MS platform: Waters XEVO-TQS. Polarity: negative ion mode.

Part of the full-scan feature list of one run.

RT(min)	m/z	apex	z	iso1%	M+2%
1.70	227.495	4.3e6	-	-	-
1.70	228.135	4.3e6	-	-	-
1.70	148.090	2.8e6	-	-	-
1.70	148.154	1.9e6	-	-	-
1.70	147.770	1.9e6	-	-	-
1.70	148.026	1.8e6	-	-	-
1.70	147.642	1.7e6	-	-	-
1.70	230.120	1.4e6	-	-	-
1.70	228.391	1.4e6	-	-	-
1.70	229.032	1.1e6	-	-	-
1.70	173.001	1.1e6	-	-	-
1.70	230.248	1.1e6	-	-	-
1.70	325.527	9.3e5	-	-	-
1.70	229.544	6.6e5	-	-	-
1.73	148.282	2.0e6	-	-	-
1.73	148.218	1.7e6	-	-	-
1.73	147.962	1.6e6	-	-	-
1.73	147.898	1.5e6	-	-	-
1.73	228.903	1.5e6	-	-	-
1.73	230.056	1.3e6	-	-	-
1.73	96.602	1.1e6	-	-	-
1.73	228.583	9.6e5	-	-	-
1.73	310.672	9.0e5	-	-	-
1.73	312.913	8.1e5	-	-	-
1.73	195.093	8.1e5	-	-	-
1.77	228.071	4.5e6	-	-	-
1.77	147.578	2.4e6	-	-	-
1.77	229.160	1.2e6	-	-	-
1.80	283.139	1.0e6	-	-	-
1.80	172.745	9.5e5	-	-	-
1.80	229.992	9.5e5	-	-	-
1.84	60.994	1.8e6	-	-	-
1.87	338.845	1.2e6	-	-	-
1.87	224.997	9.9e5	-	-	-
1.87	132.529	8.1e5	-	-	-
1.90	311.184	1.9e6	-	-	-
1.90	228.967	1.5e6	-	-	-
1.90	207.260	1.4e6	-	-	-
1.94	207.004	2.1e6	-	-	-
1.94	206.748	1.4e6	-	-	-
